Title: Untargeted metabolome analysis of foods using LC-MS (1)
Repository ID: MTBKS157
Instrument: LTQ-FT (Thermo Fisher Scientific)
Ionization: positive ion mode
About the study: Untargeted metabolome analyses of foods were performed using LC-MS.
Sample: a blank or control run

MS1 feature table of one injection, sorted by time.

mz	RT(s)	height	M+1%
690.549	3693	5.7e3	-
396.259	3693	3.4e3	-
422.256	3693	3.1e3	-
378.248	3695	6.5e3	-
552.439	3697	3.7e3	-
394.601	3697	3.1e3	-
424.969	3699	3.3e3	-
392.227	3699	3.3e3	-
690.538	3700	6.5e3	-
613.814	3700	5.8e3	-
789.181	3700	5.0e3	-
552.431	3700	4.1e3	-
424.952	3700	3.2e3	-
613.800	3700	2.9e3	-
360.238	3702	3.3e3	-
552.449	3704	3.3e3	-
613.835	3706	5.5e3	-
360.238	3711	3.7e3	-
613.846	3713	6.2e3	-
552.462	3713	4.1e3	-
424.975	3713	3.0e3	-
394.605	3717	2.9e3	-
690.545	3719	6.3e3	-
789.189	3719	4.4e3	-
424.957	3719	3.2e3	-
392.287	3721	4.9e3	-
394.613	3723	3.6e3	-
1381.078	3723	3.4e3	-
920.741	3723	3.1e3	-
392.227	3723	3.0e3	-
343.266	3727	3.3e3	-
789.216	3728	5.1e3	-
552.454	3728	4.6e3	-
249.206	3728	3.5e3	-
360.238	3728	3.5e3	-
424.951	3732	2.9e3	-
424.962	3734	4.1e3	-
424.955	3736	4.0e3	-
396.259	3736	3.2e3	-
325.210	3736	2.9e3	-
440.267	3738	4.0e3	-
1381.029	3738	3.3e3	-
460.365	3738	2.9e3	-
249.206	3740	3.5e3	27
789.184	3742	5.4e3	-
690.539	3744	6.8e3	-
613.816	3744	6.6e3	-
552.436	3744	4.6e3	-
357.245	3744	3.5e3	-
343.266	3744	3.0e3	-
198.185	3746	3.7e3	-
424.958	3746	3.2e3	-
392.287	3752	4.9e3	-
394.603	3752	3.2e3	-
613.806	3754	6.7e3	-
394.594	3754	3.8e3	-
334.186	3754	3.0e3	-
244.189	3760	4.6e3	-
440.267	3764	3.5e3	-
198.185	3764	3.3e3	-
392.264	3764	2.9e3	-
690.568	3766	6.8e3	-
613.841	3766	6.3e3	-
360.238	3766	3.4e3	-
376.232	3766	3.3e3	-
392.287	3770	4.1e3	-
424.979	3770	4.0e3	-
613.823	3776	6.8e3	-
690.552	3776	6.7e3	-
424.959	3776	3.6e3	-
552.443	3778	4.5e3	-
394.607	3778	4.0e3	-
1381.054	3778	3.6e3	-
334.186	3782	3.3e3	-
424.973	3782	3.2e3	-
364.269	3782	3.1e3	-
325.210	3785	3.4e3	-
613.868	3787	5.0e3	-
789.255	3787	3.8e3	-
325.201	3787	3.0e3	-
613.840	3789	6.1e3	-
357.245	3789	4.1e3	-
346.258	3793	3.0e3	-
266.232	3795	3.0e3	-
341.250	3799	2.9e3	-
394.616	3803	3.7e3	-
552.457	3805	4.0e3	-
424.970	3805	3.2e3	-
396.259	3805	3.0e3	-
1381.087	3807	3.6e3	-
690.579	3811	6.8e3	-
613.853	3811	5.6e3	-
789.233	3811	4.1e3	-
552.466	3813	4.1e3	-
789.246	3816	4.6e3	-
249.206	3818	4.0e3	-
343.266	3820	2.9e3	-
613.844	3822	6.0e3	-
359.261	3822	2.9e3	-
690.584	3824	6.1e3	-
394.625	3824	3.2e3	-
440.267	3826	3.7e3	-
325.210	3826	2.9e3	-
334.186	3828	3.2e3	19
690.598	3830	5.8e3	-
690.549	3832	6.6e3	-
613.825	3832	6.2e3	-
394.607	3832	3.0e3	-
690.572	3836	6.4e3	-
613.833	3838	5.2e3	-
325.210	3840	3.0e3	-
552.469	3842	4.5e3	-
1381.103	3842	3.9e3	-
789.247	3844	3.9e3	-
357.245	3846	4.1e3	27
341.250	3846	3.4e3	-
613.879	3850	2.9e3	-
613.850	3852	6.7e3	-
789.228	3852	5.2e3	-
360.238	3852	4.1e3	-
440.267	3852	3.7e3	-
424.978	3854	3.7e3	-
613.840	3856	5.5e3	-
396.259	3858	2.9e3	-
249.206	3860	3.8e3	-
613.862	3862	6.1e3	-
552.477	3862	4.2e3	-
394.632	3862	3.4e3	-
440.267	3862	3.4e3	-
424.986	3862	3.3e3	-
357.245	3866	3.9e3	-
357.245	3872	4.0e3	-
343.266	3873	4.1e3	-
426.288	3873	3.0e3	-
789.191	3875	4.9e3	-
552.438	3875	4.4e3	-
198.185	3875	3.6e3	-
424.957	3875	3.4e3	-
364.232	3877	2.9e3	-
346.258	3877	2.9e3	-
789.213	3879	4.9e3	-
360.238	3879	4.6e3	-
424.961	3881	3.9e3	-
690.556	3883	6.8e3	-
789.200	3883	5.2e3	-
1381.061	3883	3.9e3	-
341.250	3883	3.8e3	24
394.609	3883	3.6e3	-
552.452	3885	4.6e3	-
408.277	3885	4.4e3	-
392.287	3887	5.3e3	-
364.269	3889	3.5e3	25
460.371	3891	3.0e3	-
552.444	3893	4.4e3	-
249.206	3893	4.0e3	-
343.266	3893	3.5e3	28
394.606	3893	3.4e3	-
357.245	3895	3.8e3	-
789.226	3897	4.3e3	-
355.230	3899	3.2e3	-
346.258	3899	2.9e3	-
322.186	3901	4.9e3	19
359.261	3901	3.0e3	24
440.267	3903	4.1e3	-
343.266	3903	3.9e3	-
424.971	3905	3.4e3	-
394.617	3905	3.1e3	-
690.566	3907	6.8e3	-
322.186	3907	5.7e3	-
789.211	3907	5.3e3	-
426.288	3907	3.5e3	-
392.264	3907	3.1e3	-
920.740	3907	3.0e3	-
613.820	3913	6.3e3	-
341.250	3913	3.5e3	-
424.955	3913	3.3e3	-
198.185	3913	2.9e3	-
613.811	3915	4.0e3	-
360.238	3917	3.8e3	-
613.848	3919	6.7e3	-
396.259	3921	3.1e3	-
343.266	3921	3.0e3	-
359.261	3923	3.2e3	-
249.206	3925	3.6e3	-
789.198	3927	5.6e3	-
552.445	3927	4.6e3	-
394.607	3927	3.9e3	-
424.962	3927	3.9e3	-
460.374	3927	3.1e3	-
1381.074	3929	3.7e3	-
394.611	3929	3.6e3	-
355.229	3929	3.0e3	-
552.453	3931	4.8e3	-
392.287	3933	4.6e3	-
198.185	3933	3.6e3	-
364.269	3933	3.6e3	-
373.240	3933	3.5e3	25
408.277	3936	3.9e3	30
343.266	3937	3.9e3	-
440.267	3937	3.4e3	-
